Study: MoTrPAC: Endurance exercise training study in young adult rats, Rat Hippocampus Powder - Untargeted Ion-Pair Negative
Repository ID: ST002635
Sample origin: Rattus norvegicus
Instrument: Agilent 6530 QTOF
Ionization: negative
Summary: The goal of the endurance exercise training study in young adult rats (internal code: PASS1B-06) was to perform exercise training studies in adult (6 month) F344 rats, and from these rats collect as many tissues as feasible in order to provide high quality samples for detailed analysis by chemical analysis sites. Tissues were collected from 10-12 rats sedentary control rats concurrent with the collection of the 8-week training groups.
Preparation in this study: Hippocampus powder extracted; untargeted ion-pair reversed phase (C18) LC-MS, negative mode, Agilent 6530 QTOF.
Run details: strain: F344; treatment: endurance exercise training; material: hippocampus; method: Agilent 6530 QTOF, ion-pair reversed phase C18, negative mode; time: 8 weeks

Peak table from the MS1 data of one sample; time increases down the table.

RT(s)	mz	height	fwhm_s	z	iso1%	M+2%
569	580.057	1.5e3	12	-	-	-
569	1038.079	1.5e3	10	1	47	-
569	847.069	1.5e3	6	-	-	-
570	754.047	9.9e2	6	-	-	-
571	1195.149	1.4e3	6	-	-	-
571	477.148	1.0e3	7	-	-	-
572	346.056	2.6e3	15	-	-	-
572	1026.100	1.7e3	7	-	-	-
572	759.113	1.6e3	9	1	30	-
572	505.062	1.5e3	8	-	-	-
572	935.135	1.4e3	5	-	-	-
572	409.020	1.2e3	11	-	-	-
572	998.098	1.1e3	7	-	-	-
572	491.029	1.1e3	6	-	-	-
572	718.139	1.1e3	6	-	-	-
573	1000.111	3.4e3	6	1	40	-
573	415.035	3.3e3	7	1	32	-
573	521.105	2.9e3	13	1	32	-
573	612.065	2.3e3	7	1	25	-
573	387.043	2.1e3	9	-	-	-
573	708.104	2.0e3	8	1	41	-
573	937.146	1.9e3	5	-	-	-
573	88.041	1.7e3	9	-	-	-
573	130.051	1.6e3	15	-	-	-
573	1177.152	1.6e3	5	-	-	-
573	710.041	1.4e3	7	-	-	-
573	752.135	1.3e3	8	-	-	-
573	907.073	1.3e3	5	-	-	-
573	543.087	1.3e3	10	-	-	-
573	1044.092	1.2e3	9	1	70	-
573	688.059	1.2e3	5	-	-	-
573	481.050	1.2e3	7	-	-	-
573	435.120	1.2e3	9	-	-	-
573	1178.140	1.0e3	5	-	-	-
574	1028.106	2.7e3	5	1	49	-
574	740.115	1.4e3	7	-	-	-
574	905.131	1.4e3	14	-	-	-
575	653.079	2.7e3	5	-	-	-
575	456.048	2.3e3	7	-	-	-
575	273.965	1.3e3	8	-	-	-
575	675.061	1.2e3	6	-	-	-
575	629.097	9.8e2	7	-	-	-
576	200.056	1.5e3	5	-	-	-
577	1147.143	2.6e3	5	1	36	-
577	974.107	2.1e3	4	-	-	-
577	1169.125	2.0e3	4	1	47	-
577	415.096	1.7e3	5	-	-	-
577	1191.103	1.6e3	6	-	-	-
577	478.029	1.5e3	10	-	-	-
577	990.065	1.2e3	6	-	-	-
577	397.086	1.1e3	8	-	-	-
577	928.109	9.3e2	8	-	-	-
578	497.102	2.1e3	9	1	47	-
578	1155.077	1.3e3	6	-	-	-
578	862.054	1.1e3	4	-	-	-
578	1177.068	1.0e3	6	-	-	-
579	834.088	3.8e3	5	1	34	-
579	856.068	3.5e3	6	1	39	-
579	1183.080	2.5e3	5	-	-	-
579	878.050	2.5e3	5	1	24	-
579	961.086	2.4e3	6	-	-	-
579	682.130	2.4e3	11	-	-	-
579	810.049	2.3e3	7	-	-	-
579	917.124	2.0e3	7	1	33	-
579	659.111	1.9e3	7	-	-	-
579	392.113	1.8e3	7	-	-	-
579	906.124	1.8e3	6	-	-	-
579	709.031	1.7e3	8	-	-	-
579	662.048	1.2e3	6	-	-	-
580	207.015	3.9e3	6	-	-	-
580	1084.089	2.3e3	5	-	-	-
580	1106.066	1.8e3	7	1	37	-
580	939.109	1.5e3	6	-	-	-
580	941.098	1.4e3	5	-	-	-
580	832.032	1.3e3	5	-	-	-
580	963.148	9.8e2	6	-	-	-
581	1130.073	3.4e3	7	1	48	-
581	718.039	2.9e3	7	1	27	-
581	1152.051	2.1e3	5	-	-	-
581	138.972	1.7e3	6	-	-	-
581	968.046	1.6e3	5	-	-	-
581	275.017	1.4e3	7	-	-	-
581	847.103	9.9e2	4	-	-	-
582	135.030	2.8e3	6	-	-	-
582	801.078	2.3e3	5	-	-	-
582	990.025	2.0e3	4	-	-	-
582	740.022	2.0e3	5	-	-	-
582	823.060	1.9e3	5	-	-	-
582	526.996	1.9e3	6	-	-	-
582	1067.038	1.6e3	6	-	-	-
582	325.072	1.4e3	8	-	-	-
582	950.985	1.2e3	5	-	-	-
582	985.047	1.1e3	9	-	-	-
583	929.005	2.9e3	6	1	38	-
583	962.067	2.8e3	5	1	56	28
583	678.097	1.8e3	7	-	-	-
583	672.020	1.5e3	8	-	-	-
583	487.973	1.2e3	4	-	-	-
583	693.999	1.0e3	9	-	-	-
583	1069.070	1.0e3	7	-	-	-
584	402.996	3.4e3	8	-	-	-
584	868.002	3.1e3	6	-	-	-
584	463.999	2.3e3	7	-	-	-
584	806.996	2.1e3	3	-	-	-
584	889.982	1.7e3	4	1	41	-
584	146.966	1.6e3	6	-	-	-
584	424.978	1.1e3	5	-	-	-
584	766.045	1.0e3	5	-	-	-
584	548.980	9.8e2	6	-	-	-
584	984.381	9.3e2	4	-	-	-
585	504.078	3.8e3	6	1	29	-
585	682.126	1.9e3	13	-	-	-
585	628.010	1.7e3	5	-	-	-
585	649.991	1.1e3	5	-	-	-
586	61.990	3.7e3	10	-	-	-
586	184.986	1.3e3	8	-	-	-
587	539.985	1.7e3	5	-	-	-
587	59.015	1.7e3	9	-	-	-
587	282.954	1.6e3	5	-	-	-
587	678.017	1.3e3	13	-	-	-
587	708.145	1.3e3	6	-	-	-
587	369.276	1.1e3	6	-	-	-
587	561.967	1.0e3	5	-	-	-
588	959.986	3.2e3	5	-	-	-
588	928.060	1.2e3	6	-	-	-
588	529.123	1.2e3	6	-	-	-
588	940.001	1.1e3	36	-	-	-
589	696.144	2.6e3	11	1	35	-
589	938.002	2.3e3	4	-	-	-
589	306.077	2.1e3	6	-	-	-
589	827.045	1.8e3	7	1	36	-
589	1180.030	1.7e3	6	-	-	-
589	709.117	1.2e3	6	-	-	-
589	957.969	9.3e2	16	-	-	-
590	882.033	3.2e3	3	-	-	-
590	1107.140	3.2e3	7	-	-	-
590	1129.123	2.0e3	6	-	-	-
590	1068.119	1.6e3	6	-	-	-
590	119.036	1.2e3	13	-	-	-
591	1104.048	3.4e3	6	1	29	-
592	1048.076	3.5e3	5	-	-	-
592	798.934	3.4e3	5	-	-	-
592	847.134	2.1e3	4	-	-	-
592	1169.091	1.9e3	7	1	50	-
592	820.916	1.9e3	4	-	-	-
592	1042.058	1.7e3	4	-	-	-
592	744.929	1.1e3	10	-	-	-
593	1113.126	3.5e3	9	1	45	-
593	885.967	2.6e3	6	1	48	-
593	641.203	1.9e3	7	-	-	-
593	1084.925	1.8e3	7	-	-	-
593	1046.983	1.7e3	5	-	-	-
593	1122.014	1.2e3	7	-	-	-
593	907.952	1.1e3	5	-	-	-
593	1135.107	1.0e3	9	-	-	-
594	720.010	4.0e3	7	1	28	-
594	523.989	3.8e3	7	-	-	-
594	722.948	3.3e3	8	1	22	-
594	685.004	3.2e3	6	-	-	-
594	782.013	2.8e3	11	1	31	-
594	436.956	1.7e3	7	-	-	-
594	716.934	1.3e3	6	-	-	-
594	951.143	1.0e3	19	-	-	-
594	545.970	9.2e2	9	-	-	-
595	772.037	4.0e3	6	-	-	-
595	681.071	3.1e3	9	-	-	-
595	912.075	2.8e3	6	-	-	-
595	1112.033	1.6e3	4	-	-	-
595	345.008	1.6e3	6	-	-	-
595	803.971	1.5e3	11	-	-	-
595	1056.930	1.4e3	6	-	-	-
595	1147.042	1.4e3	11	-	-	-
595	512.004	1.2e3	19	-	-	-
595	973.000	1.0e3	8	-	-	-
596	781.035	3.5e3	7	-	-	-
596	1143.964	2.5e3	6	1	30	-
596	905.960	1.7e3	6	-	-	-
596	1134.011	1.7e3	7	-	-	-
596	441.040	1.6e3	8	-	-	-
596	826.036	1.5e3	6	-	-	-
596	686.049	1.2e3	7	-	-	-
596	1161.930	1.1e3	6	-	-	-
596	1165.953	1.1e3	6	-	-	-
596	1158.924	9.9e2	5	-	-	-
596	1160.521	9.5e2	7	-	-	-
597	1136.022	2.7e3	6	1	40	-
597	1070.971	2.7e3	6	-	-	-
597	807.044	2.3e3	9	-	-	-
597	868.068	2.1e3	7	-	-	-
597	730.976	2.0e3	6	-	-	-
597	739.005	1.7e3	7	-	-	-
597	1171.959	1.6e3	9	1	42	-
597	934.054	1.1e3	8	-	-	-
598	1158.002	3.8e3	5	1	32	-
598	693.000	3.2e3	5	-	-	-
598	1022.951	2.4e3	5	-	-	-
598	869.048	2.1e3	9	1	38	-
598	530.006	1.9e3	14	-	-	-
598	1000.970	1.3e3	4	-	-	-
599	1175.035	3.6e3	7	1	44	-
599	369.000	3.4e3	8	-	-	-
599	818.010	2.5e3	10	1	28	-
599	682.955	2.2e3	6	-	-	-
599	532.981	1.8e3	13	-	-	-
599	1120.024	1.6e3	6	-	-	-
599	1142.010	1.6e3	7	1	61	-
599	1179.987	1.6e3	6	-	-	-
599	893.896	1.5e3	6	-	-	-
599	1021.079	1.3e3	10	-	-	-
599	831.964	1.2e3	9	-	-	-
599	1118.011	1.1e3	5	-	-	-
599	773.084	9.6e2	13	-	-	-
600	769.990	3.5e3	7	-	-	-
600	1197.017	2.6e3	6	1	41	-
600	1131.965	1.8e3	6	-	-	-
600	670.959	1.4e3	7	-	-	-
600	697.179	1.3e3	7	-	-	-
600	673.967	1.3e3	6	-	-	-
600	918.996	1.2e3	11	-	-	-
601	518.085	2.0e3	7	-	-	-
601	683.215	1.5e3	11	-	-	-
601	802.015	1.5e3	6	-	-	-
601	552.995	1.3e3	9	-	-	-
601	891.005	1.3e3	8	-	-	-
601	1023.986	1.1e3	6	-	-	-
601	1002.004	1.1e3	6	-	-	-
601	1091.975	9.3e2	4	-	-	-
602	662.010	2.5e3	7	-	-	-
602	405.028	2.0e3	7	-	-	-
602	485.101	1.6e3	12	-	-	-
602	984.992	1.3e3	14	-	-	-
602	695.950	1.2e3	7	-	-	-
603	674.080	1.7e3	10	1	38	-
604	955.973	2.1e3	113	-	-	-
604	683.993	1.2e3	6	-	-	-
605	720.143	2.1e3	10	-	-	-
605	684.141	1.2e3	6	-	-	-
606	604.105	2.2e3	6	1	56	-
606	540.056	1.2e3	11	-	-	-
607	916.210	1.1e3	7	1	78	-
609	982.020	2.2e3	59	-	-	-
609	888.347	1.0e3	7	1	52	-
610	633.127	1.2e3	17	-	-	-
612	722.949	1.9e3	8	-	-	-
612	1040.962	1.6e3	6	-	-	-
612	867.969	1.4e3	10	-	-	-
613	700.967	3.7e3	5	1	15	-
613	338.989	2.5e3	7	-	-	-
613	404.132	2.2e3	7	1	44	-
613	744.128	1.6e3	5	1	40	-
613	744.931	1.0e3	5	-	-	-
614	766.110	1.1e3	9	-	-	-
615	527.970	1.3e3	11	-	-	-
615	784.151	1.1e3	6	-	-	-
616	762.169	2.6e3	7	1	45	40
616	726.173	1.6e3	8	-	-	-
616	299.069	1.5e3	4	-	-	-
616	435.139	1.3e3	7	-	-	-
616	565.146	1.1e3	6	-	-	-
617	611.145	3.1e3	29	1	32	24
617	217.066	2.5e3	6	-	-	-
617	444.070	1.8e3	5	-	-	-
617	466.051	1.1e3	6	-	-	-
617	302.044	1.1e3	8	-	-	-
617	689.159	1.0e3	7	-	-	-
619	734.159	1.2e3	10	-	-	-
620	909.377	2.8e3	7	1	49	19
622	61.989	3.7e3	20	-	-	-
622	683.166	2.6e3	9	1	43	-
622	774.077	2.0e3	4	-	-	-
622	711.104	2.0e3	5	-	-	-
622	796.055	1.2e3	6	-	-	-
622	495.020	1.1e3	10	-	-	-
622	770.138	9.6e2	8	-	-	-
623	410.043	3.2e3	6	-	-	-
623	572.218	2.5e3	6	-	-	-
623	1043.156	2.5e3	6	1	44	-
623	982.015	2.0e3	11	-	-	-
623	717.084	2.0e3	7	-	-	-
623	1065.145	1.6e3	6	-	-	-
623	672.133	1.2e3	6	-	-	-
623	432.025	1.1e3	5	-	-	-
623	985.178	1.1e3	5	-	-	-
623	748.159	1.0e3	7	-	-	-
623	407.068	9.6e2	7	-	-	-
623	768.092	9.5e2	8	-	-	-
624	347.048	3.5e3	7	1	23	-
624	730.113	3.3e3	6	1	21	-
624	963.196	2.6e3	5	1	43	-
624	1015.166	2.4e3	8	1	52	-
624	665.064	2.4e3	7	1	29	-
624	848.056	2.3e3	8	1	36	-
624	637.122	2.2e3	5	-	-	-
624	1100.150	1.9e3	5	1	46	-
624	643.080	1.6e3	8	-	-	-
624	840.388	1.4e3	5	-	-	-
624	969.151	1.2e3	6	-	-	-
624	665.153	1.1e3	5	-	-	-
624	1053.204	1.0e3	7	-	-	-
624	1072.176	1.0e3	7	1	52	-
624	550.108	9.9e2	7	-	-	-
624	870.034	9.6e2	8	-	-	-
624	1119.153	9.5e2	7	-	-	-
625	289.069	3.5e3	6	-	-	-
625	749.114	3.5e3	6	1	27	-
625	388.062	3.4e3	5	-	-	-
625	752.096	3.4e3	7	1	29	-
625	1075.185	3.3e3	6	-	-	-
625	667.107	3.2e3	7	1	22	-
625	1056.185	3.1e3	6	1	50	-
625	96.010	2.9e3	5	-	-	-
625	991.135	2.8e3	6	1	47	-
625	128.036	2.7e3	4	-	-	-
625	1158.134	2.7e3	6	1	45	23
625	727.133	2.5e3	6	1	34	-
625	976.216	1.8e3	5	-	-	-
625	1097.169	1.7e3	6	1	58	31
625	1166.462	1.7e3	5	1	46	32
625	1188.441	1.7e3	7	1	72	-
625	271.058	1.6e3	4	-	-	-
625	226.037	1.3e3	4	-	-	-
625	95.254	1.3e3	6	-	-	-
625	1180.118	1.2e3	5	-	-	-
625	1094.157	1.2e3	6	1	42	-
625	423.037	1.2e3	7	-	-	-
625	69.994	1.2e3	9	-	-	-
625	666.146	1.1e3	8	-	-	-
625	404.016	1.1e3	8	-	-	-
625	862.371	1.1e3	7	-	-	-
625	182.047	1.1e3	6	-	-	-
625	1037.163	9.9e2	6	-	-	-
625	798.342	9.9e2	4	-	-	-
626	650.147	3.9e3	7	-	-	-
626	832.061	3.7e3	7	1	29	-
626	68.162	3.5e3	6	-	-	-
626	949.211	3.5e3	5	1	41	-
626	146.046	3.2e3	5	-	-	-
626	68.245	3.0e3	7	-	-	-
626	933.246	2.7e3	5	1	62	-
626	68.079	2.4e3	6	-	-	-
626	68.328	2.1e3	7	-	-	-
626	1174.129	1.6e3	6	1	63	34
626	998.198	1.5e3	6	-	-	-
626	70.079	1.2e3	9	-	-	-
626	95.446	9.9e2	4	-	-	-
626	812.150	9.4e2	10	-	-	-
626	429.050	9.3e2	6	-	-	-
627	823.154	2.4e3	6	1	42	-
627	95.349	1.5e3	6	-	-	-
627	68.411	1.5e3	6	-	-	-
627	401.057	1.5e3	7	-	-	-
627	70.162	1.1e3	5	-	-	-
627	845.136	9.4e2	7	-	-	-
628	790.169	3.3e3	5	1	47	23
629	1136.193	3.8e3	5	1	45	18
629	403.009	3.8e3	11	-	-	-
629	587.099	2.7e3	7	-	-	-
629	1035.160	2.2e3	6	1	41	-
630	1158.171	2.1e3	3	-	-	-
630	1172.163	1.4e3	7	1	70	-
630	1150.180	1.2e3	7	-	-	-
630	985.059	1.1e3	10	-	-	-
631	693.190	3.2e3	6	1	25	-
631	832.102	2.8e3	5	1	57	-
631	671.208	2.3e3	4	-	-	-
631	743.027	1.6e3	10	-	-	-
631	237.008	1.3e3	6	-	-	-
632	830.192	3.1e3	6	-	-	-
632	61.989	2.5e3	13	-	-	-
632	854.114	1.7e3	7	-	-	-
632	696.282	1.6e3	5	-	-	-
632	609.082	9.5e2	6	-	-	-
633	695.283	2.2e3	6	-	-	-
633	1194.144	1.9e3	7	1	51	-
633	1081.380	1.8e3	4	1	59	-
633	1014.065	1.3e3	6	-	-	-
633	731.071	1.3e3	7	-	-	-
633	959.132	1.2e3	6	-	-	-
633	692.196	1.2e3	7	-	-	-
633	896.122	1.1e3	6	-	-	-
634	795.260	3.8e3	6	1	44	-
634	509.141	3.0e3	8	1	34	-
634	798.234	2.6e3	5	1	38	-
634	937.149	2.5e3	5	1	39	-
634	654.003	2.3e3	7	1	26	-
634	874.152	1.7e3	5	1	62	-
634	506.026	1.6e3	7	-	-	-
634	984.996	1.1e3	41	-	-	-
634	892.120	1.1e3	9	-	-	-
634	600.068	9.7e2	8	-	-	-
635	569.024	2.5e3	6	-	-	-
635	591.143	1.5e3	6	-	-	-
635	515.090	1.4e3	8	-	-	-
635	512.115	1.2e3	8	-	-	-
635	877.263	1.1e3	5	-	-	-
635	1044.109	1.0e3	5	-	-	-
636	845.943	1.0e3	5	-	-	-
636	758.159	9.3e2	6	-	-	-
636	760.963	9.2e2	7	-	-	-
637	1086.063	1.3e3	5	-	-	-
